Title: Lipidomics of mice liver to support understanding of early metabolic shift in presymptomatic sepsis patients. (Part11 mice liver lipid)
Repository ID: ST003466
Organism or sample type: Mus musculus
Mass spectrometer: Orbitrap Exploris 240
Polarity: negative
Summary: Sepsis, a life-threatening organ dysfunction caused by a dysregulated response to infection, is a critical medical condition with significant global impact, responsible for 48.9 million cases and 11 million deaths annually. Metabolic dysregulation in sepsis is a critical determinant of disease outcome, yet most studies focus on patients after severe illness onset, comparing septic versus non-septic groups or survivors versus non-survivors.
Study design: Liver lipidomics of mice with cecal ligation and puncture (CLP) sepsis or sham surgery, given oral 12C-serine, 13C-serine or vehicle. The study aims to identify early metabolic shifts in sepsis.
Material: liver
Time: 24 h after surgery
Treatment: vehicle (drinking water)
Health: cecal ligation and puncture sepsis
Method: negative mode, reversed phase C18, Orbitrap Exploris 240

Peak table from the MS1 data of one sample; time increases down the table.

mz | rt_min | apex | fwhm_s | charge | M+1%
227.495 | 13.59 | 1.8e5 | 4 | - | -
1129.623 | 13.59 | 1.6e5 | 5 | - | -
1045.590 | 13.59 | 1.5e5 | 6 | - | -
1192.594 | 13.59 | 1.3e5 | 5 | - | -
1301.168 | 13.60 | 3.6e5 | 5 | 1 | 90
1325.189 | 13.60 | 2.4e5 | 4 | - | -
730.575 | 13.60 | 2.3e5 | 5 | - | -
973.647 | 13.60 | 2.3e5 | 5 | 1 | 67
844.643 | 13.60 | 2.2e5 | 6 | - | -
971.654 | 13.60 | 2.0e5 | 4 | - | -
1252.149 | 13.60 | 1.8e5 | 5 | 1 | 113
1051.604 | 13.60 | 1.7e5 | 5 | 1 | 76
1071.589 | 13.60 | 1.6e5 | 5 | - | -
1119.591 | 13.60 | 9.8e4 | 5 | - | -
985.620 | 13.62 | 2.9e5 | 5 | - | -
1293.236 | 13.62 | 2.8e5 | 5 | 1 | 99
1097.592 | 13.62 | 2.3e5 | 6 | - | -
883.622 | 13.62 | 1.9e5 | 4 | - | -
1103.607 | 13.62 | 1.5e5 | 5 | - | -
1289.170 | 13.62 | 1.5e5 | 8 | - | -
947.630 | 13.62 | 1.5e5 | 4 | - | -
834.622 | 13.62 | 1.2e5 | 5 | 1 | 82
916.635 | 13.63 | 3.9e5 | 6 | 1 | 65
1085.127 | 13.63 | 3.0e5 | 5 | 1 | 92
1300.168 | 13.63 | 2.8e5 | 5 | - | -
861.184 | 13.63 | 2.4e5 | 3 | - | -
1287.274 | 13.63 | 2.1e5 | 4 | 1 | 91
906.229 | 13.63 | 2.1e5 | 3 | 1 | 81
905.228 | 13.63 | 2.0e5 | 3 | - | -
1088.127 | 13.63 | 1.9e5 | 8 | 1 | 70
957.604 | 13.63 | 1.7e5 | 4 | - | -
1035.621 | 13.64 | 3.9e5 | 4 | 1 | 52
1029.605 | 13.64 | 3.6e5 | 5 | 1 | 57
889.617 | 13.64 | 3.2e5 | 4 | 1 | 55
1254.147 | 13.64 | 2.9e5 | 6 | - | -
943.203 | 13.64 | 2.0e5 | 3 | 1 | 53
942.205 | 13.64 | 1.9e5 | 3 | - | -
941.204 | 13.64 | 1.4e5 | 5 | - | -
1022.217 | 13.64 | 1.3e5 | 4 | - | -
1097.201 | 13.64 | 1.1e5 | 6 | - | -
729.473 | 13.65 | 3.2e5 | 3 | 1 | 42
1229.206 | 13.65 | 3.1e5 | 10 | - | -
1154.188 | 13.65 | 1.9e5 | 4 | 1 | 87
657.512 | 13.65 | 1.9e5 | 3 | - | -
1151.190 | 13.65 | 1.7e5 | 4 | - | -
1098.203 | 13.65 | 1.5e5 | 5 | 1 | 109
1233.200 | 13.65 | 1.4e5 | 3 | - | -
1025.592 | 13.65 | 9.2e4 | 3 | - | -
346.018 | 13.66 | 2.5e5 | 25 | - | -
494.245 | 13.66 | 1.5e5 | 16 | 1 | 20
725.499 | 13.66 | 1.4e5 | 3 | - | -
928.624 | 13.66 | 1.3e5 | 5 | 1 | 71
492.362 | 13.66 | 1.3e5 | 40 | - | -
608.331 | 13.66 | 1.3e5 | 16 | - | -
207.976 | 13.66 | 9.7e4 | 33 | - | -
1160.239 | 13.67 | 1.9e5 | 4 | 1 | 106
252.997 | 13.67 | 1.9e5 | 17 | - | -
1159.237 | 13.67 | 1.6e5 | 3 | - | -
1228.224 | 13.67 | 1.0e5 | 3 | - | -
565.281 | 13.67 | 8.6e4 | 7 | - | -
1227.224 | 13.67 | 7.6e4 | 3 | - | -
780.591 | 13.69 | 2.1e5 | 5 | 1 | 58
754.575 | 13.69 | 1.7e5 | 5 | 1 | 53
1277.099 | 13.69 | 1.6e5 | 5 | 1 | 111
221.842 | 13.69 | 9.3e4 | 16 | - | -
754.356 | 13.69 | 8.4e4 | 4 | 1 | 47
683.528 | 13.70 | 2.5e5 | 4 | 1 | 41
755.489 | 13.70 | 1.6e5 | 4 | 1 | 52
751.514 | 13.70 | 1.5e5 | 4 | 1 | 37
756.354 | 13.70 | 1.0e5 | 3 | - | -
806.370 | 13.71 | 7.9e4 | 4 | - | -
733.543 | 13.72 | 2.3e5 | 4 | - | -
805.506 | 13.72 | 1.6e5 | 4 | 1 | 46
801.531 | 13.72 | 1.3e5 | 3 | - | -
804.372 | 13.72 | 7.9e4 | 4 | - | -
1065.222 | 13.74 | 2.3e5 | 3 | 1 | 92
968.224 | 13.76 | 4.1e5 | 4 | 1 | 79
743.139 | 13.76 | 3.9e5 | 5 | 1 | 73
639.128 | 13.76 | 3.8e5 | 5 | 1 | 50
964.211 | 13.76 | 2.0e5 | 4 | 1 | 90
1154.192 | 13.76 | 1.8e5 | 5 | 1 | 78
977.231 | 13.76 | 9.1e4 | 4 | 1 | 93
1217.135 | 13.77 | 3.0e5 | 5 | 1 | 105
1151.189 | 13.77 | 1.6e5 | 4 | - | -
782.607 | 13.77 | 9.3e4 | 5 | 1 | 48
1180.206 | 13.77 | 8.6e4 | 4 | - | -
248.900 | 13.78 | 8.6e4 | 41 | - | -
756.591 | 13.79 | 3.5e5 | 4 | 1 | 44
949.163 | 13.79 | 9.8e4 | 6 | 1 | 83
772.585 | 13.80 | 4.5e5 | 4 | 1 | 50
734.547 | 13.80 | 1.5e5 | 5 | 1 | 62
219.845 | 13.80 | 1.4e5 | 15 | - | -
708.533 | 13.80 | 1.3e5 | 3 | - | -
743.448 | 13.80 | 1.1e5 | 4 | 1 | 50
753.477 | 13.80 | 1.1e5 | 4 | 1 | 45
840.573 | 13.80 | 1.0e5 | 5 | - | -
261.892 | 13.80 | 9.6e4 | 14 | - | -
763.506 | 13.80 | 9.0e4 | 4 | - | -
1040.217 | 13.80 | 8.3e4 | 7 | 1 | 75
1039.221 | 13.80 | 7.6e4 | 11 | - | -
